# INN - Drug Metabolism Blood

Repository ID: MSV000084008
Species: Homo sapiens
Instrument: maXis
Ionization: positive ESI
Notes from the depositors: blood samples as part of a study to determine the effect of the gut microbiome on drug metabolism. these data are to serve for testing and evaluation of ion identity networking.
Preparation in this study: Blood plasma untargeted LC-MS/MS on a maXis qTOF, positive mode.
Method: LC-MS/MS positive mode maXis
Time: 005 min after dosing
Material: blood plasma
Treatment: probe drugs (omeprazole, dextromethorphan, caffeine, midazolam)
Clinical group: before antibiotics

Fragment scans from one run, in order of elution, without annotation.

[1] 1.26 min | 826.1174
Ion m/z | Abundance
----- | -----
622.0311 | 100
205.0982 | 30
644.0105 | 13
623.0285 | 12
188.0685 | 8
700.3759 | 8
663.3503 | 7
311.9480 | 6
607.8196 | 6
205.9626 | 6
401.9525 | 6
118.0649 | 5
477.9878 | 5
429.9867 | 5

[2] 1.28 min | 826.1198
Ion m/z | Abundance
----- | -----
622.0288 | 100
188.0710 | 44
205.0936 | 28
206.0970 | 10
623.0201 | 9
249.0562 | 8
452.3569 | 7
623.0673 | 6
259.9125 | 5
331.9303 | 5
570.5522 | 5
644.0083 | 5
703.0163 | 5
352.9481 | 5

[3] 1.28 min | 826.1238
Ion m/z | Abundance
----- | -----
622.0306 | 100
205.0960 | 30
188.0707 | 27
623.0366 | 13
643.9972 | 13
146.0576 | 7
621.1685 | 5
249.0479 | 5
478.0143 | 5
203.0363 | 5
748.9429 | 4
422.4595 | 4

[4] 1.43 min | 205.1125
Ion m/z | Abundance
----- | -----
188.0702 | 100
146.0589 | 25
189.0736 | 11
159.0913 | 5
147.0627 | 4

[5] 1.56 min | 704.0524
Ion m/z | Abundance
----- | -----
644.0154 | 100
645.0141 | 25
500.8801 | 8
84.0794 | 7
646.3683 | 7
134.9996 | 6
637.9103 | 6
164.9206 | 6
83.0187 | 5
636.3671 | 5
678.7962 | 5

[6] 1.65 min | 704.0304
Ion m/z | Abundance
----- | -----
644.0081 | 100
645.0115 | 16
572.1177 | 9
376.8367 | 4
294.1068 | 4
515.0813 | 4

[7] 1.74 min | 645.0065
Ion m/z | Abundance
----- | -----
630.2234 | 100
464.7908 | 72
520.9695 | 64
364.2694 | 51
352.9201 | 47
492.8439 | 47
623.0243 | 47
602.0342 | 45
570.8600 | 42
524.8615 | 40
586.8817 | 40
201.0190 | 34
420.7311 | 30
592.9636 | 30

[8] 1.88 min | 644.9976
Ion m/z | Abundance
----- | -----
546.8071 | 100
115.0376 | 85
354.9931 | 83
538.4640 | 75
457.0269 | 72
460.1328 | 62
566.9621 | 62
360.9377 | 60
532.4235 | 60
148.0333 | 50
472.8683 | 50

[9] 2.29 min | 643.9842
Ion m/z | Abundance
----- | -----
496.9101 | 100
348.9121 | 84
421.0081 | 73
578.7875 | 71
601.0646 | 65
442.8547 | 63
332.9424 | 61
567.0195 | 59
451.7776 | 57
259.1002 | 55
374.8322 | 55
371.9331 | 51
608.9180 | 51
524.8286 | 49

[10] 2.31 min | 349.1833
Ion m/z | Abundance
----- | -----
349.1844 | 100
347.0077 | 9
298.9076 | 5
288.7950 | 5
109.1002 | 5
268.8849 | 3
345.2599 | 3

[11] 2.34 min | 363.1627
Ion m/z | Abundance
----- | -----
363.1667 | 100
90.9754 | 11
199.1113 | 10
353.0274 | 8
303.0811 | 6
189.0074 | 4

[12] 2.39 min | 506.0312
Ion m/z | Abundance
----- | -----
506.0302 | 100
159.0928 | 28
488.3163 | 17
450.2436 | 12
147.0824 | 10
377.0806 | 9
459.2334 | 9
355.7659 | 9
462.7681 | 9
460.2518 | 8
254.1459 | 8
479.1745 | 8
342.2007 | 8
502.7829 | 7

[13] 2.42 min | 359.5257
Ion m/z | Abundance
----- | -----
120.0799 | 100
353.8510 | 44
210.1243 | 34
322.1832 | 21
121.0834 | 21
175.1180 | 18
158.0927 | 16
346.9741 | 15
242.1328 | 14
332.1795 | 14
323.1634 | 14
310.1548 | 13
254.1629 | 12
139.0885 | 12

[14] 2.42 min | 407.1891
Ion m/z | Abundance
----- | -----
407.1881 | 100
349.1850 | 16
232.9871 | 11
272.1629 | 10
314.8778 | 9
367.0960 | 7
364.4426 | 6
288.2028 | 5
398.0027 | 5
349.0522 | 5
130.9317 | 5
253.0135 | 5
129.1022 | 5
289.0385 | 5

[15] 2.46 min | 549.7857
Ion m/z | Abundance
----- | -----
549.7911 | 100
296.1498 | 23
110.0693 | 14
281.1408 | 10
530.8060 | 9
476.9935 | 8
532.0807 | 8
541.2709 | 8
384.2670 | 8
398.9952 | 8
324.1298 | 7
365.7194 | 7
515.0862 | 7
376.1618 | 7

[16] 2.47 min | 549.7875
Ion m/z | Abundance
----- | -----
549.7853 | 100
538.0374 | 23
296.1524 | 19
110.0698 | 16
357.1443 | 13
529.0261 | 13
161.1437 | 11
175.1149 | 10
238.9226 | 10
325.1544 | 10
170.0580 | 9
184.0221 | 9
535.9850 | 9
540.7865 | 9

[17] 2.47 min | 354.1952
Ion m/z | Abundance
----- | -----
120.0792 | 100
175.1179 | 30
323.1943 | 26
254.1628 | 26
293.0038 | 20
305.1551 | 17
116.0692 | 15
332.1570 | 15
322.1877 | 13
217.1320 | 12
190.1027 | 12
273.1358 | 12
193.1456 | 12
351.2263 | 11

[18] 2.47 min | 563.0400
Ion m/z | Abundance
----- | -----
293.0148 | 100
295.0102 | 21
294.0210 | 15
116.0425 | 11
296.8239 | 10
314.9902 | 10
375.9556 | 8
541.7731 | 8
117.1063 | 8
402.0338 | 8
408.0084 | 8
526.0465 | 8
475.0428 | 7
83.0209 | 7

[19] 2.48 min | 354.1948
Ion m/z | Abundance
----- | -----
120.0806 | 100
210.1242 | 39
348.1993 | 28
322.1874 | 22
195.1111 | 22
254.1636 | 22
157.0972 | 20
211.1173 | 14
321.6722 | 14
212.1412 | 13
255.1617 | 13
318.6769 | 12
285.1727 | 11
244.9872 | 11

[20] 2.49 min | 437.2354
Ion m/z | Abundance
----- | -----
437.2331 | 100
394.2398 | 12
309.9758 | 10
154.0341 | 9
381.9614 | 9
216.0125 | 9
326.7818 | 8
84.0808 | 8
102.0574 | 8
202.1141 | 8
273.0122 | 7
295.1628 | 7
417.0274 | 6
333.0972 | 6

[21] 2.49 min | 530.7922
Ion m/z | Abundance
----- | -----
530.7886 | 100
185.0919 | 8
432.4995 | 7
487.2374 | 7
366.9799 | 7
472.9615 | 7
453.8571 | 7
185.0381 | 6
257.9803 | 6
489.2432 | 6
408.2463 | 6
452.7284 | 5
489.1469 | 5
421.7861 | 5

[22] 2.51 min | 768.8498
Ion m/z | Abundance
----- | -----
768.8469 | 100
645.3266 | 38
445.2558 | 31
759.4482 | 26
242.0764 | 18
80.9482 | 18
460.1837 | 16
175.1165 | 16
446.2537 | 16
574.2968 | 15
759.3960 | 13
198.1218 | 13
627.1157 | 12
632.3062 | 12

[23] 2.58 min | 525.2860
Ion m/z | Abundance
----- | -----
525.2867 | 100
460.3313 | 7
158.0165 | 7
375.9437 | 7
440.8808 | 7
325.1396 | 7
415.0321 | 7
428.9268 | 6
355.0056 | 6
346.1886 | 5
353.1796 | 5
450.8932 | 5
265.9901 | 4
406.8881 | 4

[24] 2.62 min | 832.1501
Ion m/z | Abundance
----- | -----
211.1304 | 100
829.0272 | 13
793.3740 | 12
819.6443 | 11
793.1214 | 11
814.3737 | 10
829.5364 | 9
470.8073 | 8
830.1956 | 8
470.2435 | 7
643.9965 | 7
792.6395 | 7
315.0946 | 7
481.2344 | 7

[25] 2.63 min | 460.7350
Ion m/z | Abundance
----- | -----
263.1404 | 100
460.7303 | 19
264.1418 | 16
320.6676 | 13
378.1931 | 10
452.2275 | 10
254.1706 | 8
287.0981 | 8
306.6722 | 8
363.6877 | 7
364.1934 | 7
217.0975 | 6
331.0397 | 6
351.1739 | 6

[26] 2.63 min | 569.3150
Ion m/z | Abundance
----- | -----
569.3137 | 100
147.0802 | 11
542.9090 | 10
331.0246 | 10
350.9631 | 9
201.1169 | 9
530.2458 | 9
537.7636 | 9
182.9643 | 9
110.0717 | 8
352.9883 | 7
358.0720 | 7
80.9480 | 7
413.1761 | 7

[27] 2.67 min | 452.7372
Ion m/z | Abundance
----- | -----
263.1387 | 100
452.7406 | 19
264.1398 | 14
370.1958 | 14
350.1677 | 10
312.6719 | 8
370.7024 | 7
408.2469 | 7
185.0929 | 6
347.6954 | 5
254.1641 | 4
444.2682 | 4

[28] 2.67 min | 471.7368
Ion m/z | Abundance
----- | -----
86.0965 | 100
296.1538 | 42
132.1009 | 31
324.1469 | 26
245.1826 | 22
454.1883 | 20
209.1470 | 19
332.0600 | 17
286.9408 | 17
364.9876 | 17
159.0867 | 16
306.1180 | 16
349.6550 | 16
373.4289 | 15

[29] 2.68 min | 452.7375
Ion m/z | Abundance
----- | -----
263.1410 | 100
435.3351 | 56
326.2786 | 41
452.7346 | 31
210.1491 | 27
336.2354 | 22
436.3297 | 20
209.1618 | 18
226.1927 | 17
228.1584 | 16
182.1523 | 15
237.1347 | 13
370.2058 | 13
244.9178 | 11

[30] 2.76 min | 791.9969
Ion m/z | Abundance
----- | -----
791.9991 | 100
263.1380 | 52
422.2053 | 18
577.7888 | 16
527.7377 | 14
705.3417 | 13
782.4056 | 13
422.7084 | 12
568.7693 | 12
133.0629 | 11
276.1048 | 11
110.0725 | 10
742.3722 | 10
372.1648 | 10

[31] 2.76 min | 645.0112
Ion m/z | Abundance
----- | -----
645.0173 | 100
198.9669 | 55
558.6104 | 51
642.6711 | 47
576.0445 | 42
406.8413 | 39
391.7370 | 37
429.2262 | 37
382.9844 | 35
323.2368 | 34
507.9376 | 32
558.9209 | 32
540.9039 | 30
216.0836 | 29

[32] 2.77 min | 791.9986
Ion m/z | Abundance
----- | -----
791.9920 | 100
263.1357 | 36
527.7506 | 24
732.2260 | 19
577.7739 | 14
788.3915 | 14
578.2644 | 12
464.2169 | 12
577.2758 | 11
421.6945 | 10
212.1311 | 9
734.9502 | 9
415.3837 | 9
724.8757 | 9

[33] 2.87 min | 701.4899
Ion m/z | Abundance
----- | -----
701.4991 | 100
644.0129 | 78
175.0324 | 9
645.0074 | 9
461.4361 | 6
214.1184 | 6
579.9090 | 6
528.9473 | 5
660.8527 | 5
599.1396 | 5
535.5333 | 5
590.1044 | 4
614.7832 | 4
644.9623 | 4

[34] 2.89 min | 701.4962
Ion m/z | Abundance
----- | -----
701.4981 | 100
644.0099 | 68
571.9412 | 6
662.6752 | 6
249.9489 | 5
379.1438 | 5
629.3334 | 5
580.8572 | 5
614.0587 | 5
645.0396 | 5
633.9587 | 4
422.7769 | 4
627.0350 | 4
516.9998 | 4

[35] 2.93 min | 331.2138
Ion m/z | Abundance
----- | -----
199.8446 | 100
119.0879 | 91
261.0989 | 91
283.1147 | 84
268.9973 | 82
269.1223 | 69
207.1179 | 67
256.1201 | 67
284.2242 | 64
215.1062 | 62
236.1532 | 62
236.2513 | 60
128.0518 | 56
216.9473 | 56

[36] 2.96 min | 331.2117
Ion m/z | Abundance
----- | -----
331.2111 | 100
98.9717 | 10
193.0469 | 10
329.1966 | 9
267.0910 | 9
242.0888 | 8
283.1137 | 8
286.0735 | 8
248.9271 | 7
165.0182 | 7
291.0503 | 7
169.1198 | 6
229.1009 | 6
282.1112 | 6

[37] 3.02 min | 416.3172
Ion m/z | Abundance
----- | -----
416.3140 | 100
299.1389 | 36
299.1070 | 16
329.1820 | 12
233.0773 | 9
283.0037 | 9
384.4592 | 9
335.0002 | 8
326.9942 | 8
388.9762 | 8
219.0193 | 8
244.1307 | 7
269.9390 | 7
332.1200 | 7

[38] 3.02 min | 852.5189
Ion m/z | Abundance
----- | -----
852.5154 | 100
790.9796 | 13
809.9108 | 11
233.0740 | 11
585.3100 | 11
226.9579 | 10
541.6801 | 10
595.8492 | 10
750.7144 | 10
243.0623 | 9
330.1301 | 9
551.1349 | 9
772.5809 | 9
281.0303 | 9

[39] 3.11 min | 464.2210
Ion m/z | Abundance
----- | -----
464.2187 | 100
223.0893 | 17
209.1111 | 13
445.9543 | 13
272.2101 | 12
305.1313 | 12
230.1206 | 11
263.0624 | 11
288.1529 | 11
461.2940 | 11
244.9710 | 11
297.1195 | 11
90.9780 | 10
287.0980 | 10

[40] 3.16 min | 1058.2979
Ion m/z | Abundance
----- | -----
366.1378 | 100
274.0946 | 88
204.0842 | 85
138.0552 | 83
186.0777 | 65
120.0787 | 57
1056.0032 | 49
144.0631 | 46
1054.4590 | 43
957.9576 | 37
197.0434 | 35
1055.9332 | 35
292.1005 | 33
126.0534 | 32

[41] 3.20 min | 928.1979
Ion m/z | Abundance
----- | -----
136.0776 | 100
926.4653 | 76
926.2028 | 60
120.0798 | 58
86.0957 | 57
274.0952 | 55
373.2067 | 50
926.3406 | 50
159.0866 | 38
138.0550 | 36
926.5978 | 36
926.5223 | 35
130.0631 | 32
168.0630 | 32

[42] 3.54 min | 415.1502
Ion m/z | Abundance
----- | -----
142.9381 | 100
415.1476 | 39
160.9474 | 14
82.9420 | 12
229.1500 | 10
397.1980 | 9
174.9840 | 7
413.2975 | 7
299.1595 | 7
339.0017 | 7
380.0711 | 7
144.9352 | 6
351.9689 | 5

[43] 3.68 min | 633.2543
Ion m/z | Abundance
----- | -----
633.2553 | 100
299.1381 | 50
429.1605 | 15
327.0988 | 9
284.0696 | 9
273.1508 | 8
427.1431 | 8
299.1786 | 8
551.2048 | 8
187.0920 | 7
341.1432 | 7
369.1477 | 7
429.2039 | 7
255.1108 | 6

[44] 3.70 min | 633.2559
Ion m/z | Abundance
----- | -----
633.2513 | 100
299.1343 | 30
255.1131 | 15
429.1646 | 11
525.9724 | 11
430.1665 | 10
210.0518 | 9
305.1522 | 9
285.1275 | 9
565.0020 | 9
456.0095 | 9
180.0707 | 8
411.1434 | 8
213.1012 | 8

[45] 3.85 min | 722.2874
Ion m/z | Abundance
----- | -----
418.1379 | 100
299.1375 | 72
704.2691 | 23
580.4954 | 18
406.2381 | 16
419.1455 | 16
300.1396 | 15
326.1091 | 14
206.0950 | 12
220.0655 | 12
597.1720 | 11
667.1005 | 11
216.1323 | 10
553.2150 | 10

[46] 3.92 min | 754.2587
Ion m/z | Abundance
----- | -----
584.2608 | 100
299.1382 | 90
184.0719 | 32
300.1380 | 26
286.1278 | 23
585.2679 | 22
450.1154 | 20
470.1257 | 17
160.0949 | 14
468.1266 | 13
446.2857 | 9
381.2130 | 8
242.1099 | 8
416.1887 | 8

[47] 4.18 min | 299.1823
Ion m/z | Abundance
----- | -----
299.1812 | 100
263.2124 | 13
148.9898 | 11
254.1856 | 11
203.0694 | 10
253.1727 | 10
181.1201 | 10
254.9762 | 10
108.0869 | 9
257.1566 | 8
225.1063 | 7

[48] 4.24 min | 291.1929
Ion m/z | Abundance
----- | -----
291.1934 | 100
147.1145 | 10
227.1013 | 8
273.1844 | 7
272.1709 | 7
190.8453 | 7
205.9907 | 7
96.0513 | 6
133.1423 | 5
151.9839 | 4

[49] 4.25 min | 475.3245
Ion m/z | Abundance
----- | -----
475.3247 | 100
337.2722 | 24
433.2313 | 12
385.4130 | 8
419.2320 | 8
306.2856 | 8
323.7196 | 8
386.8579 | 8
178.8727 | 7
312.7995 | 7
358.6515 | 7
473.3250 | 7
234.9739 | 7
460.2970 | 7

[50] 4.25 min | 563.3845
Ion m/z | Abundance
----- | -----
561.2590 | 100
314.9362 | 90
543.3816 | 79
332.7538 | 71
471.0826 | 71
540.8394 | 71
561.0383 | 71
195.0245 | 69
287.1419 | 67
369.2286 | 67
333.1401 | 64
139.1131 | 62
334.2751 | 62
498.0442 | 57

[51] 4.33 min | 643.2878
Ion m/z | Abundance
----- | -----
643.2835 | 100
385.2735 | 23
283.0177 | 18
425.0656 | 14
155.0112 | 13
371.2175 | 12
482.9426 | 12
570.3131 | 12
116.9170 | 11
581.2344 | 11
514.9664 | 10
609.5969 | 10
259.8333 | 10
170.0824 | 10

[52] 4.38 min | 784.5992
Ion m/z | Abundance
----- | -----
184.0731 | 100
782.5789 | 15
781.5585 | 14
185.0803 | 11
780.5634 | 9
597.4936 | 9
230.9697 | 8
707.6647 | 7
330.1838 | 7
721.5158 | 7
602.3406 | 7
478.3382 | 6
637.8446 | 6
691.0537 | 6

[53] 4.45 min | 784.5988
Ion m/z | Abundance
----- | -----
184.0725 | 100
782.5585 | 24
780.5566 | 18
185.0771 | 12
589.0422 | 12
597.4820 | 11
781.5636 | 10
264.2487 | 10
736.8413 | 9
88.0400 | 8
494.8192 | 8
642.2446 | 8
173.1268 | 8
235.9189 | 8

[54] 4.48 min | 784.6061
Ion m/z | Abundance
----- | -----
184.0735 | 100
782.5525 | 19
780.5427 | 13
722.4877 | 10
781.3923 | 9
781.5513 | 9
185.0783 | 6
102.0507 | 6
770.1586 | 4
146.9814 | 4
217.0776 | 4
330.1777 | 4

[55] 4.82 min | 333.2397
Ion m/z | Abundance
----- | -----
333.2399 | 100
265.1302 | 11
243.9141 | 10
202.9794 | 8
225.1200 | 7
288.8598 | 5
307.1660 | 4

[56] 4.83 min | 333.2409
Ion m/z | Abundance
----- | -----
333.2421 | 100
189.0050 | 10
205.0592 | 9
313.2466 | 8
162.9107 | 7
211.1955 | 7
331.2670 | 7
331.2005 | 7
243.0175 | 6
91.0536 | 6
135.0821 | 6
239.1139 | 6

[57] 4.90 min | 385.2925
Ion m/z | Abundance
----- | -----
385.2938 | 100
257.1303 | 13
203.1578 | 11
358.7847 | 11
298.9326 | 10
383.2690 | 10
95.0836 | 10
356.2334 | 10
158.0242 | 9
255.1310 | 9
360.2975 | 9
358.2335 | 9
326.9057 | 8
379.9014 | 8

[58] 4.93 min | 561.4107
Ion m/z | Abundance
----- | -----
561.4134 | 100
559.3958 | 34
543.4039 | 33
278.8079 | 15
309.1236 | 14
282.2751 | 14
407.7744 | 13
558.4162 | 12
478.3354 | 12
523.3129 | 11
544.4024 | 11
80.9467 | 10
277.2155 | 10
381.2046 | 10

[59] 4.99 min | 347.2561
Ion m/z | Abundance
----- | -----
347.2575 | 100
328.2825 | 12
215.1846 | 11
345.2743 | 9
330.8895 | 8
345.2348 | 7
250.2620 | 7
224.1195 | 7
302.2522 | 7
261.0132 | 6
275.2747 | 6
139.0741 | 6
302.0156 | 5
325.1694 | 5

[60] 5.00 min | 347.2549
Ion m/z | Abundance
----- | -----
347.2562 | 100
345.2329 | 13
97.1020 | 8
285.1179 | 8
199.0776 | 6
302.0273 | 6
305.2625 | 6
327.2389 | 6
229.9168 | 5
303.0152 | 5
330.2143 | 5
211.9732 | 5
296.8694 | 5
331.2532 | 4

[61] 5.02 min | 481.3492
Ion m/z | Abundance
----- | -----
481.3503 | 100
339.2459 | 50
479.3757 | 40
479.3091 | 15
299.1404 | 11
194.0806 | 10
147.1167 | 9
340.2479 | 9
279.2184 | 9
183.0322 | 8
300.1322 | 8
465.3645 | 8
388.3318 | 8
434.3851 | 8

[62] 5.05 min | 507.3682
Ion m/z | Abundance
----- | -----
507.3728 | 100
505.3508 | 34
339.2504 | 30
227.1224 | 21
340.2581 | 14
505.2917 | 11
504.3261 | 10
361.2375 | 10
491.3602 | 10
331.2211 | 9
315.2324 | 8
215.1454 | 8
279.2344 | 8
109.1000 | 8

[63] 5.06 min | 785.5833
Ion m/z | Abundance
----- | -----
184.0734 | 100
785.5919 | 16

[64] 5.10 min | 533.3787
Ion m/z | Abundance
----- | -----
533.3812 | 100
531.3694 | 53
339.2477 | 20
517.3905 | 16
395.0402 | 15
499.3690 | 14
530.1757 | 12
297.9583 | 12
85.0656 | 12
343.2009 | 11
235.1681 | 11
163.1489 | 10
181.0266 | 10
295.1937 | 10

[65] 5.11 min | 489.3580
Ion m/z | Abundance
----- | -----
487.3439 | 100
281.2494 | 27
486.3362 | 21
299.2664 | 20
383.2176 | 20
347.2532 | 17
201.1586 | 17
81.0687 | 15
405.3689 | 14
203.0320 | 13
125.0944 | 13
189.0088 | 13
99.0800 | 13
121.0637 | 13

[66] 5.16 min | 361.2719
Ion m/z | Abundance
----- | -----
361.2701 | 100
218.1955 | 9
231.0623 | 6
359.2169 | 5
121.0992 | 5
227.1563 | 4
207.1823 | 4
341.2817 | 4
283.2752 | 4
298.2739 | 4
319.1136 | 3

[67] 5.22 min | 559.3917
Ion m/z | Abundance
----- | -----
559.3985 | 100
557.3837 | 61
339.2522 | 12
556.3694 | 8
81.0676 | 7
269.2460 | 7
480.3827 | 7
281.1685 | 7
337.2009 | 6
496.2817 | 6
517.0850 | 6
399.3254 | 6
457.1711 | 6
337.1703 | 6

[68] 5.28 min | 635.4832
Ion m/z | Abundance
----- | -----
635.4856 | 100
633.4677 | 38
632.4594 | 16
595.3433 | 6
633.3737 | 6
530.1754 | 4
599.3884 | 4
605.3474 | 3
452.3781 | 3
335.2290 | 3
403.1661 | 3
481.3179 | 3
603.3846 | 3
222.9887 | 3

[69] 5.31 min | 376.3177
Ion m/z | Abundance
----- | -----
376.3159 | 100
97.0998 | 8
337.1577 | 7
139.1113 | 6
336.1526 | 6
356.2885 | 6
291.1365 | 6
358.2542 | 6
255.2301 | 6
281.1064 | 6
273.2615 | 5
165.9441 | 5
334.1767 | 4
374.3567 | 4

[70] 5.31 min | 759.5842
Ion m/z | Abundance
----- | -----
184.0728 | 100
185.0757 | 6

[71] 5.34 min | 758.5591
Ion m/z | Abundance
----- | -----
184.0732 | 100
758.5698 | 46
185.0782 | 5

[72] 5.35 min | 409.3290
Ion m/z | Abundance
----- | -----
409.3285 | 100
181.0259 | 7
345.2065 | 6
337.2031 | 6
339.1360 | 6
122.0241 | 5
186.1358 | 5
394.3025 | 5
173.0066 | 5
221.0780 | 4
222.0073 | 4
357.2906 | 4
257.9975 | 4
263.2218 | 4

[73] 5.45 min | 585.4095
Ion m/z | Abundance
----- | -----
361.2331 | 100
585.4087 | 76
362.2362 | 13
583.3972 | 10
565.3878 | 8
285.1500 | 5
267.2008 | 5
299.1396 | 5

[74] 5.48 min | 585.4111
Ion m/z | Abundance
----- | -----
361.2316 | 100
585.4104 | 98
362.2350 | 24
583.3926 | 6
299.1353 | 5
583.2668 | 4

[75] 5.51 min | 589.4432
Ion m/z | Abundance
----- | -----
589.4440 | 100
587.5497 | 47
339.2496 | 31
586.4116 | 18
587.4273 | 18
361.2352 | 15
340.2552 | 12
279.2323 | 9
362.2306 | 7
551.3265 | 5
575.4611 | 5
300.1465 | 4
574.4547 | 4
427.2886 | 4

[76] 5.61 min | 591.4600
Ion m/z | Abundance
----- | -----
591.4600 | 100
589.4466 | 47
575.4683 | 30
339.2522 | 20
588.5524 | 19
557.4594 | 12
577.4836 | 12
576.4635 | 11
309.2085 | 10
559.4751 | 9
433.3376 | 8
573.4420 | 6
589.5691 | 6
123.1190 | 6

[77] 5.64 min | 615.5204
Ion m/z | Abundance
----- | -----
299.2613 | 100
613.4465 | 85
279.2293 | 26
295.2286 | 23
281.2455 | 22
245.2215 | 20
155.1430 | 18
225.1846 | 18
179.1836 | 17
613.3713 | 16
577.3364 | 16
197.1049 | 15
361.2293 | 14
263.2417 | 14

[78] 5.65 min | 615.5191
Ion m/z | Abundance
----- | -----
281.2472 | 100
613.4461 | 88
299.2631 | 87
337.2406 | 57
263.2375 | 40
296.2327 | 37
300.2620 | 30
339.2511 | 26
282.2503 | 23
295.2295 | 22
335.2117 | 20
219.2097 | 17
361.2306 | 17
297.2432 | 15

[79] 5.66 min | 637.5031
Ion m/z | Abundance
----- | -----
637.5024 | 100
635.4835 | 37
634.4690 | 19
355.2430 | 6
359.2590 | 4
621.4614 | 4
236.1238 | 3
321.2495 | 3
596.2169 | 3
470.4691 | 3
599.2664 | 3
162.9051 | 2
251.1139 | 2
635.3837 | 2

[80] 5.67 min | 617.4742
Ion m/z | Abundance
----- | -----
617.4754 | 100
615.4586 | 55
540.0010 | 7
339.2504 | 7
299.2587 | 7
337.2316 | 6
281.2466 | 5
558.0172 | 4
335.2270 | 4
340.2549 | 3
139.1436 | 3
193.1582 | 3
300.2591 | 3
97.1014 | 2

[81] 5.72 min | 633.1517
Ion m/z | Abundance
----- | -----
633.1505 | 100
357.0683 | 9
630.2405 | 7
355.0739 | 6
473.3683 | 6
373.0935 | 6
356.0674 | 6
630.4257 | 6
195.0648 | 5
343.1073 | 5
225.0386 | 5
631.4532 | 5
337.1594 | 4
431.0858 | 4

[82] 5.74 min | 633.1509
Ion m/z | Abundance
----- | -----
633.1537 | 100
631.4526 | 21
357.0643 | 15
630.2472 | 11
332.1051 | 11
630.4763 | 8
337.1682 | 6
331.1027 | 5
358.0634 | 5
353.2912 | 5
461.3531 | 5
329.9718 | 5
615.4629 | 5
432.1219 | 5

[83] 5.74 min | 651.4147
Ion m/z | Abundance
----- | -----
651.4069 | 100
321.1365 | 23
648.4832 | 22
391.2036 | 22
371.1696 | 19
373.1646 | 18
649.4629 | 18
361.2355 | 17
633.4038 | 16
331.0995 | 13
461.2996 | 12
393.1934 | 12
496.2961 | 11
185.0102 | 10

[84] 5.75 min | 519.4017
Ion m/z | Abundance
----- | -----
519.4036 | 100
239.1620 | 92
303.2294 | 25
240.1646 | 19
517.3839 | 18
293.2054 | 8
237.1469 | 6
321.2348 | 5
322.2406 | 4

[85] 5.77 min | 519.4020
Ion m/z | Abundance
----- | -----
239.1620 | 100
519.4011 | 94
303.2320 | 22
517.3864 | 18
240.1638 | 15
377.2723 | 11
293.2091 | 8
241.1669 | 7
304.2339 | 6
503.4098 | 5

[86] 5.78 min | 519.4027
Ion m/z | Abundance
----- | -----
239.1607 | 100
519.4021 | 92
303.2300 | 19
240.1638 | 12
517.3862 | 8
304.2339 | 5
237.1468 | 4

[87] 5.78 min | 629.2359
Ion m/z | Abundance
----- | -----
331.1003 | 100
629.2390 | 62
332.1019 | 26
299.1297 | 17
343.1035 | 16
391.1966 | 11
365.1607 | 9
349.1873 | 9
223.0656 | 9
392.2029 | 9
205.0018 | 8
537.4586 | 8
241.0952 | 8
185.0065 | 7

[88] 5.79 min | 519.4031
Ion m/z | Abundance
----- | -----
239.1608 | 100
519.4039 | 70
303.2279 | 16
240.1641 | 12
517.3856 | 8
304.2337 | 6

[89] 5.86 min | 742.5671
Ion m/z | Abundance
----- | -----
184.0729 | 100
601.5162 | 57
742.5682 | 51
602.5254 | 18
603.5314 | 6
599.5010 | 6
703.4667 | 6
185.0759 | 5
604.5179 | 5

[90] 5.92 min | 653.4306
Ion m/z | Abundance
----- | -----
391.1982 | 100
653.4291 | 52
393.1958 | 49
392.1996 | 29
373.1854 | 24
371.1747 | 21
375.1782 | 10
281.2470 | 10
389.1786 | 9
170.9955 | 8
374.1836 | 7
389.2033 | 7
394.1998 | 7
338.3402 | 7

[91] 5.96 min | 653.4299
Ion m/z | Abundance
----- | -----
391.1992 | 100
393.1925 | 43
373.1877 | 27
392.2019 | 23
653.4225 | 21
299.2638 | 7
371.1695 | 6
389.1800 | 6
375.1850 | 6
374.1903 | 6
389.2065 | 5
377.1915 | 4
172.9934 | 4
